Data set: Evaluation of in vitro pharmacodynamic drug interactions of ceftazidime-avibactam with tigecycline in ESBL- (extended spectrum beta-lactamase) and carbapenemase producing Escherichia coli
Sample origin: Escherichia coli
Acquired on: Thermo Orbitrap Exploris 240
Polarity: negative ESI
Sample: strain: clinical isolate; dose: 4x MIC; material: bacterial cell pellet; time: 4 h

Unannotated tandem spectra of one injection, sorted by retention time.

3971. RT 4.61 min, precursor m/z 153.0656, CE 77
```text
57.1300 [100];
127.7505 [98];
58.0406 [97];
48.3483 [95];
93.0378 [91];
112.3075 [86]
```

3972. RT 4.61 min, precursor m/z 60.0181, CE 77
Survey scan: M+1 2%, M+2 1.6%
```text
60.0173 [100]
```

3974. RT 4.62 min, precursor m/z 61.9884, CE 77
```text
61.9885 [100];
45.9936 [7]
```

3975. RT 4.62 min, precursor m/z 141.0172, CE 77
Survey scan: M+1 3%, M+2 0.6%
```text
59.0139 [100]
```

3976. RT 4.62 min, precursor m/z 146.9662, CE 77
```text
61.9885 [100];
45.9935 [4]
```

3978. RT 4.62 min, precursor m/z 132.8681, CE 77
```text
132.8682 [100];
65.0146 [7];
106.0417 [6];
113.2801 [4];
110.6385 [3];
74.7263 [3]
```

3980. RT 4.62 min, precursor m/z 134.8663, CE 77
```text
134.8657 [100];
69.0000 [2]
```

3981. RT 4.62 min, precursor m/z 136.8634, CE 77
```text
136.8631 [100];
90.0957 [8];
125.9221 [6]
```

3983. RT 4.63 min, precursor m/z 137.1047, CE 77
```text
137.1048 [100];
136.8632 [9];
136.8919 [3];
137.1481 [1]
```

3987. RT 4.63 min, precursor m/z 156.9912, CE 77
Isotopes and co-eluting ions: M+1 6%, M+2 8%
```text
59.0140 [100];
112.9229 [17];
64.0493 [9];
50.0169 [8]
```

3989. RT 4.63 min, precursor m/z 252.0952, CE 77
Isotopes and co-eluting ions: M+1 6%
```text
170.0925 [100];
153.0661 [67];
72.0091 [19];
81.9007 [15]
```

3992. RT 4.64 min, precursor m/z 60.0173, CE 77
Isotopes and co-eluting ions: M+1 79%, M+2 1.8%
```text
60.0173 [100]
```

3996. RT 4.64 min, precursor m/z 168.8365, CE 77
```text
168.8368 [100];
152.0624 [47];
121.0878 [35]
```

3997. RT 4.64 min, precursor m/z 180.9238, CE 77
```text
83.0250 [100];
180.9242 [24];
71.0655 [20];
124.0152 [18]
```

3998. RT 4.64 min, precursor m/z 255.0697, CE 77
```text
61.9885 [100];
67.0586 [12];
109.0195 [12]
```

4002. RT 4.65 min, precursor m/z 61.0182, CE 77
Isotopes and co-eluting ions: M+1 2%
```text
61.0182 [100]
```

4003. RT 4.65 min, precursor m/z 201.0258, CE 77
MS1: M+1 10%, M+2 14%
```text
59.0139 [100];
157.0362 [7];
51.1511 [3];
59.6972 [3];
72.2608 [3];
149.6310 [3];
77.8205 [3]
```

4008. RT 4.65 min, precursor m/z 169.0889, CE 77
```text
60.0388 [100];
152.0626 [86];
121.9046 [66];
135.0291 [62]
```

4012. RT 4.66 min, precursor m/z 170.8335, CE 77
```text
170.8331 [100];
154.0698 [46];
96.1013 [20]
```

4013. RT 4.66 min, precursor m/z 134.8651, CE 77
```text
134.8657 [100];
63.0492 [2];
52.9849 [2]
```

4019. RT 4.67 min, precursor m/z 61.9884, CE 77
```text
61.9885 [100];
45.9935 [6]
```

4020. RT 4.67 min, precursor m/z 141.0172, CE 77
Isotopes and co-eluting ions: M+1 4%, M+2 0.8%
```text
59.0139 [100]
```

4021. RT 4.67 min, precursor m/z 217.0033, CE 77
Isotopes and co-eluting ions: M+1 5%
```text
59.0140 [100];
174.9926 [28];
197.7959 [7];
94.9805 [6]
```

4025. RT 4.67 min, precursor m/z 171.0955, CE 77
```text
154.0686 [100];
41.6612 [60];
61.6658 [58];
47.5386 [53];
67.2746 [50]
```

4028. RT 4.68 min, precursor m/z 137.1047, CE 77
```text
137.1048 [100];
90.0958 [1];
46.0016 [1];
93.0461 [1]
```

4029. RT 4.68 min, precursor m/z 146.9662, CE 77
```text
61.9885 [100];
45.9935 [4]
```

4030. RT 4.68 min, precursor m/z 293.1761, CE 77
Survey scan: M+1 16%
```text
221.1549 [100];
236.1054 [66];
220.1470 [48];
192.1161 [8];
71.0139 [7];
293.1795 [5];
274.8823 [5];
155.0281 [3];
247.7285 [3];
268.2365 [3]
```

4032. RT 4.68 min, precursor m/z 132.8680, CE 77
```text
132.8681 [100];
45.7146 [2];
82.5697 [2];
74.6383 [2];
109.9220 [2];
43.9174 [2];
98.7981 [2]
```

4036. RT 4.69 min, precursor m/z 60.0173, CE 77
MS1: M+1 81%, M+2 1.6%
```text
60.0173 [100]
```

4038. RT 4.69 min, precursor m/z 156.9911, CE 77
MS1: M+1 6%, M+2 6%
```text
59.0140 [100];
130.0415 [17];
144.9414 [10]
```
